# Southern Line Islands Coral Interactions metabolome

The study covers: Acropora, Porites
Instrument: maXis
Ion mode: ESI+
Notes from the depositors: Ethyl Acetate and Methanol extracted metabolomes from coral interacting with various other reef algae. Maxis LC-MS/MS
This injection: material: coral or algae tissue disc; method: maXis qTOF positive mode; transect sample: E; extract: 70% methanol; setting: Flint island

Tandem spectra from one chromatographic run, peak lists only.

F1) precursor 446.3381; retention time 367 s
> 70 % at m/z 236.1499.
30–70 % at m/z 237.1600.
10–30 % at m/z 428.3344	236.0184	150.0967	278.9778	375.9131	187.1126	402.3214	184.1702	292.0974	144.9763	387.1838	426.3113	339.4155	444.3337	132.0788	226.0474.

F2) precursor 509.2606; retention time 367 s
> 70 % at m/z 310.8329	384.7203	306.1380	140.1497	422.8007	261.1278	185.1005	201.0895	370.1774	209.8793	249.1459	250.1492	439.2006	124.0875	253.1297	414.2255.
30–70 % at m/z 335.2116	249.2245.

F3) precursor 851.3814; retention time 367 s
> 70 % at m/z 437.1944.
10–30 % at m/z 438.1978	439.1947.
≤ 10 % at m/z 659.1630	362.2775	755.3616	441.2511	716.6641	615.1034	296.2897	631.7266	253.1962	297.1297	407.2951	426.4716	435.2191	437.8793	786.9261.

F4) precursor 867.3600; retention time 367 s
> 70 % at m/z 453.1700.
10–30 % at m/z 454.1717	455.1710.
≤ 10 % at m/z 453.1077	239.0951	437.2007	590.1367	307.1592	342.1087	454.1166	159.0740	176.0581	456.1784	725.6545	454.2228	704.0227	438.1834	456.1336.

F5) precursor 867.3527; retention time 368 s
> 70 % at m/z 453.1677.
10–30 % at m/z 454.1736	291.1626	223.0884	453.0567	655.2185	454.0274.
≤ 10 % at m/z 739.3262	445.2697	487.7592	437.1942	455.1716	630.1965	107.9680	580.9038	456.1816	754.6723	448.8849.

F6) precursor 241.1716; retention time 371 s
> 70 % at m/z 171.1023.
30–70 % at m/z 184.1144	172.1090	108.0795	113.0562	147.0299	178.9748	134.0554	158.0936	201.0803	217.0763	209.0608	237.1077	123.0805	133.0915	171.0470	188.9326	200.9477.

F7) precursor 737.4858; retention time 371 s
> 70 % at m/z 497.9789	321.0672	244.1440	518.3165	302.1836	309.1187	421.1154	316.2068	243.1530	359.2260	529.2720	558.7109	172.0585	735.5198	641.6796	149.0205	317.1986	471.8671.

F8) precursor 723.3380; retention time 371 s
> 70 % at m/z 601.0942	105.0959	105.0673	465.2450	523.2812	528.2787	641.3267	131.0694	544.8857	589.9083	311.1728	460.1672	508.0139.
30–70 % at m/z 387.0891	437.1915	552.4010	351.1684	499.0588.

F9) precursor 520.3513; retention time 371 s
> 70 % at m/z 236.1502.
30–70 % at m/z 322.9710.
10–30 % at m/z 403.8990	454.8371	480.0349	201.1678	364.9564	492.8753	205.9131	442.4887	105.0714	297.2355	306.1409	370.3452	296.1624	352.7886	404.4393	372.3627.

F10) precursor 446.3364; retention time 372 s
> 70 % at m/z 236.1462.
10–30 % at m/z 428.3415	144.1024.
≤ 10 % at m/z 159.0689	237.1560	351.1877	403.2856	119.0859	162.1114	335.2188	385.3529	286.2486	145.0985	272.1582	139.0421	328.0528	134.1178	260.8929.

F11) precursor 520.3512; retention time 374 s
> 70 % at m/z 236.1488.
30–70 % at m/z 184.0732.
10–30 % at m/z 237.1539	144.1008	201.0388	431.4936	123.0412	351.1624	236.2238	274.1556	312.1755	497.0397	378.8951	450.1941	453.0408	171.1179	169.9924	287.1289.

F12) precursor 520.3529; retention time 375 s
> 70 % at m/z 236.1504.
30–70 % at m/z 184.0741.
10–30 % at m/z 277.1793	502.3502	237.1533	306.0374	257.0178	364.2203	311.8554	137.1011	406.8218	426.8217	461.1984	184.1704	275.1714	390.1548	431.2867.
≤ 10 % at m/z 403.0728.
